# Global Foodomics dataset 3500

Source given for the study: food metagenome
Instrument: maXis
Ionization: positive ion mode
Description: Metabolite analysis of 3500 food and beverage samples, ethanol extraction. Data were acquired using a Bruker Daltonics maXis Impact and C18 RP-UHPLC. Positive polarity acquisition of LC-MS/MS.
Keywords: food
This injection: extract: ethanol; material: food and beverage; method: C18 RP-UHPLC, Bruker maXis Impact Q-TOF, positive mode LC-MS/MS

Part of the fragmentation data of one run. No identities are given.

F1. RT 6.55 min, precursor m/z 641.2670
286.9899, 68 / 305.0002, 6 / 337.2716, 17 / 338.2785, 5 / 461.2037, 100 / 462.2066, 20 /
477.1963, 6 / 641.2656, 37

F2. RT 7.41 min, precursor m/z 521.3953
104.1063, 9 / 184.0719, 23 / 475.3858, 8 / 476.3946, 3 / 521.3945, 100

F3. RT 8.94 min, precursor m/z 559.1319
223.0616, 9 / 224.0596, 9 / 225.0453, 12 / 227.0427, 5 / 285.0054, 6 / 286.0013, 5 /
287.0052, 7 / 299.0551, 6 / 300.0597, 8 / 301.0604, 5 / 355.0690, 5 / 357.0669, 13 /
358.0699, 8 / 559.1312, 100

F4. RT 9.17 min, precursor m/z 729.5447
107.0819, 5 / 109.1020, 6 / 121.1001, 4 / 135.1169, 5 / 183.0384, 13 / 184.0716, 49 /
263.2411, 5 / 265.2495, 17 / 339.2910, 9 / 587.4969, 4 / 600.5008, 5 / 601.5089, 4 /
602.5264, 4 / 603.5353, 100 / 604.5390, 43 / 605.5417, 6 / 726.5116, 4

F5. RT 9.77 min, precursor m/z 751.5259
121.0992, 2 / 124.9994, 4 / 148.9958, 33 / 149.9978, 2 / 167.0083, 3 / 184.0720, 100 /
185.0749, 1 / 239.2322, 2 / 265.2495, 2 / 469.2652, 5 / 470.2762, 2 / 568.5256, 2 /
576.5128, 4 / 577.5154, 5 / 578.5283, 2 / 585.5262, 2 / 603.5320, 9 / 604.5366, 5 /
605.5413, 3 / 623.5112, 1 / 625.5182, 21 / 626.5244, 11 / 627.5201, 3 / 748.5170, 2 /
749.4874, 1 / 749.5320, 2 / 751.5240, 29

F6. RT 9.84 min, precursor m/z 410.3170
81.0700, 5 / 95.0862, 3 / 105.0699, 3 / 107.0845, 4 / 109.0998, 4 / 121.0998, 5 /
123.0786, 4 / 123.1131, 2 / 135.0783, 2 / 135.1181, 4 / 137.1308, 5 / 149.1325, 3 /
150.0654, 12 / 151.0741, 100 / 152.0789, 12 / 161.1302, 3 / 163.0756, 3 / 163.1104, 3 /
163.1452, 3 / 165.0896, 8 / 175.1080, 2 / 177.0896, 4 / 179.1035, 3 / 189.0887, 15 /
190.0914, 3 / 191.1060, 26 / 192.1113, 4 / 193.1211, 3 / 203.1069, 10 / 205.1226, 9 /
206.1287, 6 / 217.1209, 6 / 218.1244, 3 / 231.1373, 5 / 259.1670, 2 / 273.1865, 4

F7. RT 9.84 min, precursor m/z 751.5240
86.0961, 1 / 124.9985, 2 / 148.9959, 19 / 184.0724, 100 / 185.0753, 2 / 469.2713, 2 /
576.5042, 2 / 577.5195, 1 / 603.5351, 6 / 604.5393, 2 / 605.5376, 1 / 625.5165, 11 /
626.5195, 4 / 751.5233, 14

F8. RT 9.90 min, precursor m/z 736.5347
184.0742, 1 / 282.2777, 1 / 482.3074, 1 / 554.5155, 1 / 555.5214, 1 / 736.5344, 100

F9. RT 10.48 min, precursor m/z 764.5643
164.0061, 4 / 184.0720, 42 / 185.0749, 12 / 195.0032, 5 / 313.2753, 2 / 573.4945, 3 /
576.5021, 3 / 577.5183, 19 / 578.5220, 7 / 604.5482, 3 / 620.4664, 2 / 651.5328, 2 /
761.4680, 2 / 761.5948, 5 / 764.5670, 100

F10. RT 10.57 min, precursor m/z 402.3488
108.0549, 9 / 109.0635, 8 / 121.0643, 8 / 124.0533, 6 / 136.0508, 22 / 137.0581, 100 /
138.0653, 37 / 150.0677, 8 / 163.0739, 8 / 177.0911, 69 / 178.0946, 5 / 191.1090, 5 /
402.3491, 40

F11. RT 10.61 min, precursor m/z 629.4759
293.2083, 26 / 294.2108, 3 / 337.2668, 5 / 349.2314, 3 / 629.4767, 100

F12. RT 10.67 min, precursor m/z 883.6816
187.0345, 52 / 188.0387, 6 / 205.0459, 3 / 283.0177, 22 / 453.3333, 100 / 454.3363, 28 /
455.3403, 4 / 599.5113, 3 / 603.5302, 6 / 604.5415, 2 / 881.7582, 6

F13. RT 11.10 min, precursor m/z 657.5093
321.2388, 10 / 322.2463, 4 / 657.5085, 100

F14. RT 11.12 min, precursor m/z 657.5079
321.2404, 12 / 377.2660, 5 / 657.5084, 100

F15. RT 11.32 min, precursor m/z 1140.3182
265.2509, 3 / 309.2782, 36 / 310.2799, 10 / 1137.8303, 3 / 1138.3336, 3 / 1140.3184, 100

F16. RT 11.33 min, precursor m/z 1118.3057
156.8927, 3 / 265.2528, 5 / 309.2767, 30 / 310.2804, 6 / 1115.8257, 4 / 1118.3060, 100

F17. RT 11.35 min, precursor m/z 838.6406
838.6402, 100

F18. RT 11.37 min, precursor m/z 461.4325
459.4184, 100 / 461.4314, 38

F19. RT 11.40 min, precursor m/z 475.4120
415.3894, 4 / 475.4117, 100

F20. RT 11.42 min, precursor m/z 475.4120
111.1172, 3 / 415.3944, 3 / 473.3439, 3 / 475.4136, 100

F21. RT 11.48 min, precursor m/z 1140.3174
265.2509, 4 / 309.2774, 25 / 310.2803, 4 / 1137.8303, 3 / 1140.3209, 100

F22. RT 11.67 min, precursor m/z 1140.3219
265.2569, 2 / 309.2783, 22 / 310.2834, 5 / 311.2883, 2 / 481.3482, 1 / 1137.8407, 3 /
1138.3354, 1 / 1140.3198, 100

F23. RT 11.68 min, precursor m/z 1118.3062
309.2790, 21 / 310.2845, 5 / 1115.3212, 2 / 1115.8217, 4 / 1118.3075, 100

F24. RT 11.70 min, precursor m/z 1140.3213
149.1304, 1 / 265.2512, 5 / 309.2796, 25 / 310.2822, 6 / 311.2804, 2 / 657.4652, 2 /
1137.3345, 2 / 1137.8412, 2 / 1138.3368, 2 / 1140.3196, 100

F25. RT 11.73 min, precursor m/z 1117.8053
265.2520, 3 / 309.2782, 25 / 310.2811, 7 / 1115.3719, 3 / 1115.8289, 3 / 1117.8040, 100

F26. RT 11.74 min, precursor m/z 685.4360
683.4330, 1 / 685.4370, 100

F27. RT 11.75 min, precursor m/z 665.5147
311.2930, 9 / 337.2702, 7 / 385.2715, 5 / 439.2016, 8 / 440.2163, 3 / 495.2634, 20 /
496.2678, 7 / 551.3271, 23 / 552.3378, 3 / 553.3309, 3 / 607.3882, 14 / 608.3962, 5 /
663.4556, 4 / 663.5159, 8 / 665.5128, 100

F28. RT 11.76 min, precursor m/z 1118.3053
309.2787, 24 / 310.2805, 3 / 1118.3074, 100

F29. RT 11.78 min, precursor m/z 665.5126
311.2911, 6 / 337.2747, 2 / 363.2867, 2 / 383.1401, 10 / 439.2029, 35 / 440.2070, 12 /
441.2014, 2 / 495.2666, 100 / 496.2695, 39 / 497.2692, 6 / 551.3281, 82 / 552.3332, 31 /
553.3301, 7 / 607.3918, 45 / 608.3929, 21 / 609.3977, 5 / 663.4539, 20 / 663.5287, 3 /
665.5133, 44

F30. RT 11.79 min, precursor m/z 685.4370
685.4371, 100

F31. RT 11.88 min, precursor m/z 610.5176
283.2631, 2 / 328.2562, 2 / 330.2743, 3 / 607.6897, 2 / 610.5184, 100

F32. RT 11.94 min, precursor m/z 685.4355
615.4968, 100 / 616.5003, 42 / 617.5007, 9 / 683.5565, 2 / 685.4382, 89

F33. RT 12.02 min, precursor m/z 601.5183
81.0692, 5 / 83.0859, 6 / 95.0844, 12 / 97.1032, 6 / 107.0834, 7 / 109.1002, 15 /
121.0999, 10 / 123.1163, 7 / 135.1149, 13 / 147.1161, 8 / 149.1295, 11 / 151.1498, 7 /
163.1441, 5 / 175.1472, 5 / 263.2324, 11 / 265.2517, 14 / 266.2589, 5 / 601.5206, 100

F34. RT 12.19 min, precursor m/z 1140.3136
97.0987, 1 / 265.2534, 1 / 309.2768, 14 / 310.2801, 3 / 1137.3315, 1 / 1137.8276, 2 /
1138.3430, 3 / 1140.3191, 100

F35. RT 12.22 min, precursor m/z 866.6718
215.9974, 1 / 641.5145, 1 / 667.5255, 1 / 866.6716, 100

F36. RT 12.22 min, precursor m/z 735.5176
161.1306, 3 / 337.2751, 5 / 573.4800, 3 / 599.5047, 41 / 600.5076, 4 / 667.5283, 100 /
668.5323, 41 / 669.5366, 9

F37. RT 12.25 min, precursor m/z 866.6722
293.2057, 1 / 866.6707, 100

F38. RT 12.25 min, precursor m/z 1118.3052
265.2525, 2 / 309.2791, 15 / 310.2813, 4 / 1115.3291, 2 / 1115.8477, 2 / 1116.3491, 2 /
1118.3066, 100

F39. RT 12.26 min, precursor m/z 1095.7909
309.2791, 19 / 310.2830, 5 / 1091.7860, 7 / 1092.2838, 14 / 1092.7998, 19 / 1093.2992, 7 /
1093.8201, 7 / 1095.7899, 100

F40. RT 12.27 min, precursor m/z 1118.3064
265.2506, 2 / 309.2777, 11 / 310.2839, 3 / 1115.8075, 2 / 1116.3112, 2 / 1118.3071, 100
